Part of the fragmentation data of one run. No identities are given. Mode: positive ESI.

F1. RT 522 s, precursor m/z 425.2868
MZ 81.0737 abundance 123
MZ 95.0960 abundance 95
MZ 96.0839 abundance 92
MZ 99.0485 abundance 100
MZ 116.0454 abundance 94
MZ 119.0582 abundance 82
MZ 121.1078 abundance 89
MZ 127.1174 abundance 94
MZ 141.0635 abundance 87
MZ 165.0080 abundance 110
MZ 184.0797 abundance 95
MZ 199.1386 abundance 89
MZ 224.1535 abundance 84
MZ 225.0532 abundance 79
MZ 237.0016 abundance 81
MZ 247.3077 abundance 118
MZ 272.1012 abundance 79
MZ 274.2235 abundance 89
MZ 277.1378 abundance 79
MZ 301.1309 abundance 79
MZ 324.3330 abundance 115
MZ 351.1991 abundance 113
MZ 355.1176 abundance 89
MZ 371.3044 abundance 81
MZ 410.2372 abundance 92
MZ 423.2811 abundance 108
MZ 423.3243 abundance 84
MZ 425.2840 abundance 999

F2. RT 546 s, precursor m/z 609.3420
MZ 109.1076 abundance 131
MZ 111.1245 abundance 112
MZ 177.0921 abundance 116
MZ 218.7844 abundance 135
MZ 242.0838 abundance 114
MZ 244.8816 abundance 170
MZ 246.1444 abundance 125
MZ 247.1263 abundance 125
MZ 257.1186 abundance 116
MZ 260.1427 abundance 122
MZ 274.0655 abundance 144
MZ 282.3207 abundance 191
MZ 283.3169 abundance 189
MZ 292.2154 abundance 114
MZ 293.1676 abundance 120
MZ 297.1873 abundance 129
MZ 301.2170 abundance 116
MZ 305.2148 abundance 107
MZ 320.2556 abundance 114
MZ 321.2453 abundance 112
MZ 334.2757 abundance 153
MZ 366.1360 abundance 112
MZ 386.2521 abundance 114
MZ 421.9960 abundance 107
MZ 504.4685 abundance 127
MZ 606.4445 abundance 116
MZ 607.3580 abundance 114
MZ 609.3399 abundance 999

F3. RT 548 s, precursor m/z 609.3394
MZ 123.0956 abundance 120
MZ 164.9339 abundance 231
MZ 168.1146 abundance 94
MZ 209.1089 abundance 94
MZ 253.1372 abundance 115
MZ 255.1221 abundance 115
MZ 265.2492 abundance 98
MZ 275.1591 abundance 141
MZ 279.2365 abundance 104
MZ 286.0739 abundance 117
MZ 301.1515 abundance 128
MZ 311.1472 abundance 94
MZ 327.2228 abundance 120
MZ 331.1395 abundance 155
MZ 355.0802 abundance 100
MZ 359.1933 abundance 115
MZ 361.2645 abundance 96
MZ 363.2435 abundance 107
MZ 369.7776 abundance 100
MZ 386.3304 abundance 96
MZ 393.2571 abundance 98
MZ 405.3120 abundance 100
MZ 427.3131 abundance 100
MZ 448.4465 abundance 100
MZ 471.3233 abundance 109
MZ 473.3538 abundance 111
MZ 568.2233 abundance 111
MZ 609.3394 abundance 999

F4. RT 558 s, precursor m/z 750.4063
MZ 124.0921 abundance 87
MZ 148.0776 abundance 85
MZ 184.0751 abundance 145
MZ 197.0793 abundance 88
MZ 209.1232 abundance 82
MZ 273.0594 abundance 95
MZ 281.1329 abundance 84
MZ 282.1571 abundance 103
MZ 291.2308 abundance 78
MZ 303.1498 abundance 94
MZ 307.1696 abundance 91
MZ 313.2685 abundance 94
MZ 325.8039 abundance 125
MZ 346.1361 abundance 112
MZ 350.1529 abundance 85
MZ 390.9268 abundance 84
MZ 392.3176 abundance 84
MZ 425.3142 abundance 103
MZ 439.2355 abundance 87
MZ 482.1257 abundance 90
MZ 535.2391 abundance 91
MZ 612.5346 abundance 87
MZ 696.3837 abundance 87
MZ 709.3787 abundance 999
MZ 710.3826 abundance 422
MZ 710.4547 abundance 100
MZ 711.3814 abundance 250
MZ 712.3815 abundance 282

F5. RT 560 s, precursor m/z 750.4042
MZ 96.9234 abundance 116
MZ 151.0749 abundance 133
MZ 177.0549 abundance 127
MZ 227.9367 abundance 129
MZ 231.0957 abundance 131
MZ 244.1786 abundance 131
MZ 252.8745 abundance 131
MZ 273.1906 abundance 129
MZ 318.9440 abundance 127
MZ 352.0969 abundance 118
MZ 386.2365 abundance 116
MZ 388.2859 abundance 118
MZ 420.3842 abundance 160
MZ 435.3090 abundance 154
MZ 461.3639 abundance 160
MZ 537.4023 abundance 123
MZ 538.3935 abundance 129
MZ 585.5051 abundance 125
MZ 604.8541 abundance 137
MZ 609.5384 abundance 127
MZ 709.3829 abundance 999
MZ 709.4810 abundance 150
MZ 710.3810 abundance 440
MZ 710.4571 abundance 212
MZ 711.3747 abundance 378
MZ 712.3816 abundance 179
MZ 735.3536 abundance 131
MZ 748.4781 abundance 116

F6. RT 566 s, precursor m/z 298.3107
MZ 95.0890 abundance 316
MZ 102.0963 abundance 130
MZ 103.1009 abundance 110
MZ 120.0819 abundance 88
MZ 123.1154 abundance 63
MZ 147.0563 abundance 116
MZ 147.1189 abundance 149
MZ 150.1798 abundance 106
MZ 158.1434 abundance 98
MZ 171.0890 abundance 59
MZ 175.1296 abundance 118
MZ 186.2218 abundance 65
MZ 187.1480 abundance 90
MZ 190.1018 abundance 167
MZ 200.2031 abundance 108
MZ 210.2257 abundance 90
MZ 212.1036 abundance 82
MZ 216.0937 abundance 75
MZ 227.8920 abundance 73
MZ 239.1331 abundance 71
MZ 241.1168 abundance 63
MZ 254.1408 abundance 69
MZ 280.2986 abundance 84
MZ 281.3064 abundance 96
MZ 282.1205 abundance 53
MZ 296.2115 abundance 112
MZ 298.3129 abundance 999

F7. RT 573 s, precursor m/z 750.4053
MZ 145.0741 abundance 117
MZ 184.0734 abundance 171
MZ 279.2594 abundance 133
MZ 284.1135 abundance 79
MZ 326.0476 abundance 84
MZ 355.1808 abundance 83
MZ 361.2754 abundance 115
MZ 365.2462 abundance 79
MZ 379.0969 abundance 83
MZ 379.1975 abundance 75
MZ 386.2791 abundance 100
MZ 387.2774 abundance 117
MZ 395.2933 abundance 77
MZ 401.2039 abundance 85
MZ 407.3069 abundance 73
MZ 450.8232 abundance 73
MZ 484.9665 abundance 112
MZ 489.2791 abundance 73
MZ 607.5082 abundance 130
MZ 613.5480 abundance 84
MZ 709.3765 abundance 812
MZ 710.3823 abundance 542
MZ 710.4737 abundance 75
MZ 711.3830 abundance 999
MZ 712.3820 abundance 198
MZ 747.5230 abundance 150
MZ 748.5206 abundance 157
MZ 748.5312 abundance 140

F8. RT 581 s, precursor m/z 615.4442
MZ 106.0400 abundance 54
MZ 119.0885 abundance 53
MZ 129.1062 abundance 65
MZ 150.1042 abundance 79
MZ 188.1036 abundance 85
MZ 207.1103 abundance 60
MZ 235.1397 abundance 49
MZ 245.1492 abundance 49
MZ 247.2108 abundance 74
MZ 264.1594 abundance 60
MZ 266.1046 abundance 49
MZ 279.0173 abundance 58
MZ 279.1966 abundance 50
MZ 300.1348 abundance 50
MZ 312.2996 abundance 72
MZ 313.3425 abundance 50
MZ 338.1210 abundance 57
MZ 344.2195 abundance 51
MZ 345.1975 abundance 55
MZ 372.2740 abundance 68
MZ 375.3264 abundance 62
MZ 382.9154 abundance 51
MZ 387.1943 abundance 56
MZ 443.0913 abundance 50
MZ 457.2875 abundance 62
MZ 567.3186 abundance 58
MZ 567.4654 abundance 98
MZ 615.4424 abundance 999

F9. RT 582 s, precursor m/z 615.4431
MZ 96.0606 abundance 121
MZ 101.0746 abundance 94
MZ 115.0817 abundance 77
MZ 124.1011 abundance 90
MZ 133.0960 abundance 94
MZ 147.0057 abundance 122
MZ 184.8924 abundance 82
MZ 197.2274 abundance 77
MZ 199.1499 abundance 75
MZ 206.1417 abundance 88
MZ 220.9835 abundance 88
MZ 239.1271 abundance 100
MZ 277.2141 abundance 100
MZ 278.2974 abundance 74
MZ 283.1900 abundance 94
MZ 313.1913 abundance 110
MZ 339.1820 abundance 90
MZ 339.2772 abundance 81
MZ 359.2654 abundance 77
MZ 363.2702 abundance 75
MZ 367.1678 abundance 87
MZ 425.1833 abundance 81
MZ 429.4936 abundance 78
MZ 445.1400 abundance 81
MZ 455.1648 abundance 88
MZ 519.4277 abundance 87
MZ 613.2438 abundance 74
MZ 615.4455 abundance 999

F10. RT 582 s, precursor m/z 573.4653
MZ 83.0924 abundance 100
MZ 123.0824 abundance 87
MZ 141.0942 abundance 70
MZ 151.0776 abundance 101
MZ 181.0475 abundance 68
MZ 195.1143 abundance 65
MZ 210.1307 abundance 91
MZ 211.0480 abundance 87
MZ 213.0598 abundance 75
MZ 224.1804 abundance 90
MZ 247.1734 abundance 74
MZ 247.9929 abundance 81
MZ 308.1671 abundance 77
MZ 309.1659 abundance 78
MZ 340.8461 abundance 68
MZ 445.1609 abundance 80
MZ 471.9711 abundance 65
MZ 519.2646 abundance 81
MZ 525.3386 abundance 71
MZ 527.4815 abundance 68
MZ 529.3738 abundance 94
MZ 529.4406 abundance 100
MZ 537.2604 abundance 67
MZ 537.3065 abundance 70
MZ 553.4142 abundance 78
MZ 570.6142 abundance 78
MZ 571.2222 abundance 72
MZ 571.4165 abundance 999

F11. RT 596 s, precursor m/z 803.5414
MZ 146.9902 abundance 161
MZ 149.0226 abundance 93
MZ 150.8920 abundance 133
MZ 184.0761 abundance 999
MZ 286.1819 abundance 116
MZ 292.1920 abundance 129
MZ 301.1484 abundance 108
MZ 383.2387 abundance 97
MZ 410.2658 abundance 129
MZ 413.2676 abundance 624
MZ 414.2708 abundance 309
MZ 415.2777 abundance 108
MZ 416.9321 abundance 87
MZ 498.3844 abundance 104
MZ 503.2912 abundance 104
MZ 537.4764 abundance 114
MZ 539.4054 abundance 102
MZ 544.8668 abundance 125
MZ 577.3394 abundance 119
MZ 620.4670 abundance 87
MZ 621.6658 abundance 93
MZ 623.4942 abundance 159
MZ 645.5016 abundance 91
MZ 661.6107 abundance 87
MZ 705.8800 abundance 104
MZ 745.4892 abundance 163
MZ 746.4778 abundance 100
MZ 785.4882 abundance 91

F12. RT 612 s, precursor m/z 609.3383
MZ 121.1057 abundance 119
MZ 152.0148 abundance 104
MZ 175.1507 abundance 118
MZ 183.0698 abundance 114
MZ 191.0266 abundance 98
MZ 191.0623 abundance 97
MZ 217.0416 abundance 98
MZ 220.1303 abundance 91
MZ 231.1596 abundance 100
MZ 276.1593 abundance 98
MZ 282.3180 abundance 300
MZ 283.3171 abundance 125
MZ 290.8343 abundance 107
MZ 305.1908 abundance 111
MZ 319.1541 abundance 91
MZ 322.1727 abundance 104
MZ 326.3103 abundance 107
MZ 347.2913 abundance 102
MZ 393.2692 abundance 93
MZ 413.3152 abundance 105
MZ 439.0879 abundance 93
MZ 457.3897 abundance 111
MZ 521.5820 abundance 162
MZ 561.5150 abundance 98
MZ 606.4352 abundance 116
MZ 607.6694 abundance 100
MZ 607.7087 abundance 112
MZ 609.3358 abundance 999

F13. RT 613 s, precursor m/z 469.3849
MZ 107.0515 abundance 76
MZ 107.0927 abundance 64
MZ 109.0723 abundance 71
MZ 132.1344 abundance 91
MZ 137.1066 abundance 75
MZ 151.1631 abundance 76
MZ 185.0924 abundance 73
MZ 209.0802 abundance 85
MZ 209.1147 abundance 75
MZ 213.1293 abundance 99
MZ 241.2094 abundance 75
MZ 245.2177 abundance 69
MZ 253.1025 abundance 76
MZ 255.0669 abundance 67
MZ 255.2543 abundance 66
MZ 259.1275 abundance 66
MZ 260.2454 abundance 62
MZ 282.8990 abundance 63
MZ 291.2716 abundance 67
MZ 295.1622 abundance 61
MZ 304.2191 abundance 87
MZ 329.2829 abundance 63
MZ 424.2041 abundance 88
MZ 425.3390 abundance 111
MZ 466.5327 abundance 119
MZ 467.2841 abundance 64
MZ 467.3773 abundance 87
MZ 469.3870 abundance 999

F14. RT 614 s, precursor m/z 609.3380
MZ 102.0680 abundance 138
MZ 122.0281 abundance 101
MZ 139.0917 abundance 160
MZ 158.9591 abundance 127
MZ 173.1489 abundance 105
MZ 218.9753 abundance 103
MZ 237.1481 abundance 101
MZ 242.1021 abundance 108
MZ 249.1331 abundance 140
MZ 282.3210 abundance 171
MZ 284.2542 abundance 132
MZ 295.1992 abundance 103
MZ 297.3377 abundance 101
MZ 299.0540 abundance 119
MZ 304.1561 abundance 105
MZ 322.1637 abundance 105
MZ 327.9311 abundance 136
MZ 375.3134 abundance 108
MZ 377.1718 abundance 116
MZ 415.4062 abundance 119
MZ 423.2337 abundance 112
MZ 472.1645 abundance 105
MZ 496.5875 abundance 108
MZ 520.5740 abundance 125
MZ 567.4739 abundance 110
MZ 606.5515 abundance 116
MZ 607.4151 abundance 209
MZ 609.3368 abundance 999

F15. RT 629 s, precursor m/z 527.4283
MZ 81.0757 abundance 81
MZ 93.0743 abundance 90
MZ 115.0242 abundance 81
MZ 122.0745 abundance 88
MZ 124.0901 abundance 93
MZ 132.1117 abundance 85
MZ 142.9491 abundance 92
MZ 187.0747 abundance 103
MZ 191.1861 abundance 90
MZ 191.8958 abundance 73
MZ 193.0099 abundance 81
MZ 195.0783 abundance 99
MZ 221.1491 abundance 69
MZ 235.0930 abundance 81
MZ 249.1086 abundance 92
MZ 255.1560 abundance 86
MZ 255.1973 abundance 71
MZ 263.2074 abundance 100
MZ 275.1297 abundance 71
MZ 283.3172 abundance 76
MZ 303.1905 abundance 69
MZ 345.6892 abundance 81
MZ 425.3147 abundance 79
MZ 427.3998 abundance 103
MZ 483.4060 abundance 81
MZ 525.2938 abundance 92
MZ 525.4396 abundance 168
MZ 527.4283 abundance 999

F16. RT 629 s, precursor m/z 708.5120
MZ 135.0987 abundance 106
MZ 151.1024 abundance 81
MZ 166.1006 abundance 87
MZ 172.1337 abundance 88
MZ 207.0622 abundance 89
MZ 255.0708 abundance 89
MZ 309.1736 abundance 87
MZ 354.9988 abundance 81
MZ 410.9070 abundance 85
MZ 425.1885 abundance 82
MZ 435.3522 abundance 84
MZ 439.2032 abundance 107
MZ 480.7447 abundance 85
MZ 495.2658 abundance 664
MZ 496.2721 abundance 158
MZ 497.2809 abundance 124
MZ 551.3269 abundance 924
MZ 552.3337 abundance 393
MZ 607.3945 abundance 999
MZ 607.4721 abundance 142
MZ 608.3953 abundance 380
MZ 609.3983 abundance 212
MZ 663.1364 abundance 84
MZ 663.4519 abundance 961
MZ 663.8481 abundance 89
MZ 664.4547 abundance 416
MZ 665.4636 abundance 202
MZ 687.4637 abundance 128

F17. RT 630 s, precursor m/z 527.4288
MZ 119.0043 abundance 77
MZ 123.0849 abundance 164
MZ 143.0159 abundance 69
MZ 147.0663 abundance 70
MZ 149.1346 abundance 153
MZ 162.9112 abundance 87
MZ 162.9822 abundance 90
MZ 181.0480 abundance 72
MZ 181.1041 abundance 67
MZ 235.0965 abundance 79
MZ 253.1474 abundance 73
MZ 254.1510 abundance 80
MZ 254.2841 abundance 106
MZ 267.1343 abundance 117
MZ 279.1609 abundance 81
MZ 283.2676 abundance 84
MZ 289.2101 abundance 76
MZ 301.1421 abundance 105
MZ 302.1053 abundance 73
MZ 319.2259 abundance 79
MZ 361.3263 abundance 83
MZ 373.2307 abundance 90
MZ 380.2915 abundance 70
MZ 498.3631 abundance 72
MZ 510.3942 abundance 80
MZ 524.5858 abundance 70
MZ 525.4825 abundance 72
MZ 527.4278 abundance 999

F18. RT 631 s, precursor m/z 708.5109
MZ 133.0902 abundance 56
MZ 152.1448 abundance 54
MZ 153.0558 abundance 55
MZ 162.9972 abundance 55
MZ 216.0765 abundance 54
MZ 287.2152 abundance 59
MZ 291.2279 abundance 54
MZ 427.1698 abundance 59
MZ 439.1998 abundance 94
MZ 441.2986 abundance 59
MZ 495.2657 abundance 628
MZ 496.2704 abundance 203
MZ 497.2737 abundance 79
MZ 551.3289 abundance 999
MZ 552.3314 abundance 305
MZ 552.4424 abundance 67
MZ 553.3264 abundance 84
MZ 606.9890 abundance 61
MZ 607.3915 abundance 985
MZ 608.3962 abundance 406
MZ 609.3965 abundance 144
MZ 610.3974 abundance 55
MZ 663.4529 abundance 719
MZ 664.4586 abundance 444
MZ 664.5489 abundance 71
MZ 665.4604 abundance 129
MZ 706.4661 abundance 79
MZ 708.5070 abundance 101

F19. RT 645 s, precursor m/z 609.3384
MZ 131.1039 abundance 156
MZ 135.0062 abundance 144
MZ 144.0803 abundance 156
MZ 211.0945 abundance 183
MZ 217.1795 abundance 144
MZ 227.0649 abundance 168
MZ 237.2254 abundance 209
MZ 239.0966 abundance 197
MZ 242.8612 abundance 180
MZ 273.0862 abundance 206
MZ 282.3152 abundance 398
MZ 283.1703 abundance 156
MZ 309.1663 abundance 168
MZ 310.0862 abundance 153
MZ 323.0227 abundance 174
MZ 337.1646 abundance 195
MZ 343.1772 abundance 159
MZ 351.1102 abundance 153
MZ 351.1437 abundance 174
MZ 366.9778 abundance 180
MZ 374.2640 abundance 150
MZ 421.3560 abundance 153
MZ 439.3133 abundance 159
MZ 520.5737 abundance 165
MZ 542.3181 abundance 174
MZ 591.6169 abundance 156
MZ 607.3293 abundance 197
MZ 609.3390 abundance 999

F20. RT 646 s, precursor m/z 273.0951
MZ 96.0919 abundance 181
MZ 108.0742 abundance 149
MZ 110.0879 abundance 147
MZ 115.0499 abundance 137
MZ 123.0936 abundance 121
MZ 131.0662 abundance 137
MZ 134.1001 abundance 156
MZ 135.0039 abundance 121
MZ 135.0824 abundance 140
MZ 141.0732 abundance 135
MZ 143.0610 abundance 149
MZ 146.0723 abundance 170
MZ 147.0830 abundance 121
MZ 147.1058 abundance 176
MZ 148.0886 abundance 197
MZ 149.0737 abundance 133
MZ 149.0931 abundance 128
MZ 150.0680 abundance 133
MZ 160.0869 abundance 163
MZ 175.1141 abundance 144
MZ 177.8127 abundance 121
MZ 198.1444 abundance 142
MZ 203.0968 abundance 156
MZ 214.1117 abundance 137
MZ 230.1413 abundance 999
MZ 231.1266 abundance 133
MZ 231.1484 abundance 135
MZ 253.1915 abundance 165

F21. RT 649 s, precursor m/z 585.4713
MZ 80.9539 abundance 119
MZ 124.0902 abundance 115
MZ 124.1189 abundance 96
MZ 152.0983 abundance 96
MZ 165.1640 abundance 107
MZ 216.9921 abundance 102
MZ 237.1152 abundance 122
MZ 256.2850 abundance 93
MZ 264.1985 abundance 109
MZ 267.1244 abundance 93
MZ 283.3174 abundance 93
MZ 287.1176 abundance 109
MZ 287.2321 abundance 104
MZ 307.1877 abundance 96
MZ 320.1566 abundance 117
MZ 323.8914 abundance 95
MZ 325.1577 abundance 109
MZ 332.1464 abundance 95
MZ 347.7252 abundance 104
MZ 416.1696 abundance 96
MZ 438.8509 abundance 111
MZ 471.5140 abundance 100
MZ 527.2042 abundance 107
MZ 582.2885 abundance 154
MZ 582.3605 abundance 106
MZ 582.4823 abundance 133
MZ 583.5082 abundance 234
MZ 585.4697 abundance 999

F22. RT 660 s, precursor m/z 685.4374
MZ 84.9162 abundance 88
MZ 98.9243 abundance 75
MZ 139.0738 abundance 85
MZ 156.0586 abundance 99
MZ 162.9976 abundance 89
MZ 201.0457 abundance 75
MZ 220.9546 abundance 83
MZ 229.1068 abundance 95
MZ 270.2822 abundance 81
MZ 283.2578 abundance 89
MZ 289.1427 abundance 88
MZ 321.1611 abundance 113
MZ 332.9699 abundance 139
MZ 346.2781 abundance 88
MZ 359.1761 abundance 81
MZ 360.7601 abundance 85
MZ 384.2093 abundance 81
MZ 386.7656 abundance 77
MZ 398.1024 abundance 94
MZ 417.2376 abundance 89
MZ 473.3167 abundance 75
MZ 546.5004 abundance 97
MZ 618.8456 abundance 100
MZ 682.5237 abundance 89
MZ 682.7678 abundance 99
MZ 683.2665 abundance 86
MZ 683.5107 abundance 102
MZ 685.4358 abundance 999

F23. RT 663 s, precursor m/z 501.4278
MZ 118.9827 abundance 150
MZ 124.0857 abundance 360
MZ 135.0824 abundance 180
MZ 138.0720 abundance 141
MZ 162.9972 abundance 288
MZ 202.0471 abundance 153
MZ 208.1073 abundance 162
MZ 234.2375 abundance 147
MZ 247.1362 abundance 141
MZ 253.1597 abundance 168
MZ 254.1063 abundance 135
MZ 270.2358 abundance 150
MZ 279.1605 abundance 168
MZ 291.0821 abundance 141
MZ 319.1118 abundance 156
MZ 334.2436 abundance 153
MZ 335.2547 abundance 162
MZ 363.1835 abundance 141
MZ 400.8031 abundance 189
MZ 436.4182 abundance 150
MZ 453.3816 abundance 153
MZ 457.3621 abundance 138
MZ 485.3225 abundance 159
MZ 499.3647 abundance 237
MZ 499.3948 abundance 231
MZ 499.4248 abundance 141
MZ 499.4573 abundance 174
MZ 501.4303 abundance 999

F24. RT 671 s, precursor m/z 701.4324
MZ 89.0646 abundance 87
MZ 186.1241 abundance 87
MZ 199.0825 abundance 101
MZ 211.2443 abundance 89
MZ 216.9653 abundance 100
MZ 223.9184 abundance 85
MZ 233.0461 abundance 100
MZ 292.0898 abundance 123
MZ 302.1354 abundance 85
MZ 340.9854 abundance 104
MZ 355.0726 abundance 95
MZ 369.2999 abundance 95
MZ 378.2000 abundance 96
MZ 381.0505 abundance 77
MZ 387.2060 abundance 85
MZ 399.2240 abundance 87
MZ 405.2679 abundance 79
MZ 411.3411 abundance 100
MZ 445.2865 abundance 87
MZ 449.3561 abundance 93
MZ 457.1599 abundance 93
MZ 500.9210 abundance 109
MZ 591.6255 abundance 76
MZ 646.3446 abundance 98
MZ 649.4107 abundance 95
MZ 663.4365 abundance 89
MZ 668.3660 abundance 79
MZ 701.4228 abundance 999

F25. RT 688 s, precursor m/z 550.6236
MZ 118.9750 abundance 97
MZ 123.0794 abundance 133
MZ 203.0640 abundance 106
MZ 220.9525 abundance 116
MZ 221.1180 abundance 112
MZ 226.0698 abundance 97
MZ 237.1194 abundance 97
MZ 242.2804 abundance 110
MZ 242.9213 abundance 101
MZ 244.9299 abundance 97
MZ 247.1093 abundance 110
MZ 258.2786 abundance 95
MZ 269.2902 abundance 125
MZ 282.3089 abundance 248
MZ 283.3119 abundance 140
MZ 287.1524 abundance 97
MZ 297.1238 abundance 108
MZ 313.2209 abundance 125
MZ 314.0729 abundance 129
MZ 379.3467 abundance 112
MZ 430.1752 abundance 97
MZ 473.4634 abundance 108
MZ 489.2768 abundance 103
MZ 491.3015 abundance 108
MZ 505.1980 abundance 97
MZ 521.5875 abundance 103
MZ 547.4272 abundance 114
MZ 550.6281 abundance 999

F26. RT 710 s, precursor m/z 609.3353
MZ 66.0051 abundance 103
MZ 169.2138 abundance 114
MZ 174.9922 abundance 93
MZ 191.1798 abundance 146
MZ 200.1181 abundance 112
MZ 202.1224 abundance 112
MZ 235.0189 abundance 105
MZ 240.2618 abundance 134
MZ 240.8383 abundance 157
MZ 241.1068 abundance 162
MZ 268.3133 abundance 105
MZ 274.8846 abundance 96
MZ 282.3125 abundance 289
MZ 283.3156 abundance 130
MZ 289.0697 abundance 100
MZ 293.1293 abundance 98
MZ 303.0012 abundance 98
MZ 324.1835 abundance 98
MZ 334.8601 abundance 103
MZ 336.1854 abundance 103
MZ 395.7630 abundance 100
MZ 403.0767 abundance 120
MZ 520.5998 abundance 103
MZ 566.4411 abundance 116
MZ 591.3546 abundance 105
MZ 607.3807 abundance 100
MZ 607.4417 abundance 95
MZ 609.3345 abundance 999

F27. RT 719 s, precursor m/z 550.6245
MZ 127.1105 abundance 112
MZ 128.1480 abundance 97
MZ 139.0755 abundance 113
MZ 140.0477 abundance 123
MZ 142.0993 abundance 121
MZ 151.1458 abundance 113
MZ 183.0615 abundance 113
MZ 240.2655 abundance 113
MZ 254.2798 abundance 268
MZ 282.3178 abundance 108
MZ 294.2712 abundance 106
MZ 311.1469 abundance 104
MZ 321.1989 abundance 123
MZ 338.3803 abundance 143
MZ 346.2173 abundance 100
MZ 349.1974 abundance 119
MZ 385.0964 abundance 156
MZ 405.2516 abundance 102
MZ 412.7652 abundance 117
MZ 464.5185 abundance 113
MZ 467.1935 abundance 102
MZ 482.5228 abundance 167
MZ 483.5276 abundance 104
MZ 501.4279 abundance 149
MZ 505.4957 abundance 102
MZ 511.4662 abundance 154
MZ 517.4944 abundance 106
MZ 550.6277 abundance 999

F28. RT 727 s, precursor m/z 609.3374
MZ 111.0843 abundance 123
MZ 114.1322 abundance 139
MZ 123.0466 abundance 134
MZ 161.0936 abundance 123
MZ 163.0065 abundance 200
MZ 169.1361 abundance 129
MZ 175.0737 abundance 127
MZ 205.0435 abundance 157
MZ 208.1033 abundance 127
MZ 223.1211 abundance 143
MZ 229.0689 abundance 186
MZ 251.1635 abundance 132
MZ 266.7817 abundance 127
MZ 268.3066 abundance 129
MZ 278.1403 abundance 127
MZ 279.1191 abundance 166
MZ 282.3149 abundance 436
MZ 338.3793 abundance 127
MZ 340.1367 abundance 136
MZ 357.2058 abundance 129
MZ 363.0149 abundance 123
MZ 379.1733 abundance 132
MZ 428.3065 abundance 120
MZ 459.3965 abundance 145
MZ 502.5131 abundance 125
MZ 520.5711 abundance 139
MZ 607.3530 abundance 123
MZ 609.3393 abundance 999

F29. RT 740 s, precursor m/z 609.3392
MZ 133.0888 abundance 134
MZ 133.9915 abundance 126
MZ 138.1394 abundance 141
MZ 148.9859 abundance 156
MZ 242.2135 abundance 136
MZ 270.3102 abundance 149
MZ 277.2118 abundance 144
MZ 282.3168 abundance 999
MZ 283.3501 abundance 164
MZ 291.0576 abundance 151
MZ 292.1574 abundance 164
MZ 310.3440 abundance 149
MZ 314.2717 abundance 172
MZ 321.2700 abundance 169
MZ 355.0668 abundance 129
MZ 371.3613 abundance 149
MZ 377.1951 abundance 151
MZ 423.0049 abundance 136
MZ 492.5805 abundance 156
MZ 520.5760 abundance 313
MZ 521.5939 abundance 184
MZ 522.5894 abundance 151
MZ 548.1091 abundance 144
MZ 555.4634 abundance 151
MZ 567.5121 abundance 146
MZ 583.8181 abundance 154
MZ 607.3774 abundance 212
MZ 609.3370 abundance 853

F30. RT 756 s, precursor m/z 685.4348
MZ 87.0483 abundance 133
MZ 148.9860 abundance 123
MZ 158.9668 abundance 121
MZ 165.0155 abundance 109
MZ 175.1110 abundance 91
MZ 191.1281 abundance 109
MZ 200.8758 abundance 111
MZ 203.1048 abundance 109
MZ 247.0294 abundance 103
MZ 264.9060 abundance 95
MZ 284.9553 abundance 143
MZ 286.9015 abundance 91
MZ 305.1418 abundance 123
MZ 305.2391 abundance 151
MZ 342.7751 abundance 95
MZ 359.0333 abundance 129
MZ 373.1641 abundance 121
MZ 384.2661 abundance 133
MZ 398.1125 abundance 113
MZ 400.1975 abundance 125
MZ 436.2221 abundance 101
MZ 463.1721 abundance 93
MZ 475.3407 abundance 103
MZ 604.8349 abundance 105
MZ 659.3566 abundance 101
MZ 683.4714 abundance 170
MZ 683.6075 abundance 101
MZ 685.4377 abundance 999

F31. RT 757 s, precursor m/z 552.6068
MZ 90.9824 abundance 126
MZ 95.0869 abundance 137
MZ 149.1364 abundance 121
MZ 158.9817 abundance 119
MZ 161.1344 abundance 149
MZ 191.0018 abundance 123
MZ 219.2167 abundance 153
MZ 227.1991 abundance 128
MZ 230.1388 abundance 119
MZ 237.2278 abundance 165
MZ 254.0961 abundance 137
MZ 254.2809 abundance 199
MZ 263.1295 abundance 126
MZ 267.0780 abundance 128
MZ 269.3046 abundance 144
MZ 271.0919 abundance 126
MZ 273.1840 abundance 119
MZ 281.1027 abundance 126
MZ 282.3129 abundance 418
MZ 283.3235 abundance 135
MZ 346.2135 abundance 121
MZ 357.1467 abundance 123
MZ 369.1277 abundance 135
MZ 437.4943 abundance 130
MZ 482.3480 abundance 128
MZ 520.5853 abundance 137
MZ 550.6290 abundance 999
MZ 552.6053 abundance 263

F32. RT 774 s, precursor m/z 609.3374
MZ 86.9500 abundance 120
MZ 115.0773 abundance 97
MZ 177.1104 abundance 112
MZ 181.0793 abundance 97
MZ 223.0920 abundance 103
MZ 239.1543 abundance 112
MZ 251.0413 abundance 115
MZ 268.9622 abundance 143
MZ 280.2968 abundance 102
MZ 282.3150 abundance 251
MZ 283.3187 abundance 160
MZ 296.9951 abundance 120
MZ 303.1725 abundance 110
MZ 317.1680 abundance 105
MZ 324.3485 abundance 115
MZ 331.2440 abundance 123
MZ 339.1631 abundance 102
MZ 342.1496 abundance 92
MZ 349.2753 abundance 100
MZ 354.9037 abundance 97
MZ 393.1857 abundance 95
MZ 461.4408 abundance 110
MZ 480.8473 abundance 95
MZ 507.1907 abundance 105
MZ 539.6027 abundance 97
MZ 550.4385 abundance 92
MZ 606.4323 abundance 98
MZ 609.3419 abundance 999

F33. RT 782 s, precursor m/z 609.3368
MZ 84.0973 abundance 145
MZ 141.1153 abundance 143
MZ 158.9667 abundance 152
MZ 166.0974 abundance 148
MZ 218.0910 abundance 134
MZ 247.0262 abundance 175
MZ 254.1976 abundance 131
MZ 255.2839 abundance 145
MZ 282.3167 abundance 330
MZ 283.2599 abundance 145
MZ 283.3159 abundance 178
MZ 298.9958 abundance 127
MZ 308.1562 abundance 134
MZ 309.1725 abundance 141
MZ 310.3375 abundance 233
MZ 319.1927 abundance 134
MZ 341.3596 abundance 127
MZ 352.3956 abundance 127
MZ 375.0095 abundance 143
MZ 408.2263 abundance 157
MZ 472.2426 abundance 134
MZ 478.7836 abundance 131
MZ 492.5386 abundance 161
MZ 523.6080 abundance 127
MZ 538.5892 abundance 171
MZ 556.6027 abundance 141
MZ 607.4885 abundance 157
MZ 609.3457 abundance 999

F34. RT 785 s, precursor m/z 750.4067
MZ 95.0926 abundance 112
MZ 163.1515 abundance 106
MZ 216.9333 abundance 102
MZ 218.9428 abundance 131
MZ 239.0865 abundance 124
MZ 253.2126 abundance 112
MZ 291.0844 abundance 139
MZ 291.2279 abundance 100
MZ 292.0246 abundance 104
MZ 301.1750 abundance 112
MZ 323.1465 abundance 112
MZ 341.0103 abundance 108
MZ 360.2447 abundance 190
MZ 387.1252 abundance 122
MZ 411.0177 abundance 118
MZ 430.9111 abundance 110
MZ 477.3313 abundance 135
MZ 488.2416 abundance 120
MZ 586.5199 abundance 106
MZ 657.5142 abundance 110
MZ 708.2192 abundance 110
MZ 709.3750 abundance 999
MZ 710.3816 abundance 604
MZ 710.4807 abundance 104
MZ 711.3788 abundance 514
MZ 711.4566 abundance 141
MZ 712.3818 abundance 367
MZ 720.4599 abundance 114

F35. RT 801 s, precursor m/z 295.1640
MZ 60.9842 abundance 88
MZ 89.0665 abundance 124
MZ 98.9872 abundance 89
MZ 101.0906 abundance 82
MZ 115.9663 abundance 94
MZ 117.0711 abundance 122
MZ 123.1166 abundance 99
MZ 132.0728 abundance 94
MZ 149.0929 abundance 86
MZ 158.9268 abundance 89
MZ 172.1098 abundance 93
MZ 173.0943 abundance 213
MZ 186.1026 abundance 86
MZ 190.9277 abundance 118
MZ 192.8690 abundance 94
MZ 196.0845 abundance 107
MZ 211.1029 abundance 85
MZ 212.1062 abundance 94
MZ 213.1157 abundance 999
MZ 214.1192 abundance 227
MZ 237.1147 abundance 141
MZ 237.1577 abundance 91
MZ 238.1169 abundance 119
MZ 254.1433 abundance 314
MZ 254.1789 abundance 89
MZ 256.1635 abundance 91
MZ 270.8894 abundance 94
MZ 290.9021 abundance 94

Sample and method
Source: Mus musculus
Acquired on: maXis
Sample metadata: method: extraction ethanol-water (9:1); C18 positive ESI; health: healthy; genotype: germ free; sex: female; extract: ethanol-water (9:1)
Study: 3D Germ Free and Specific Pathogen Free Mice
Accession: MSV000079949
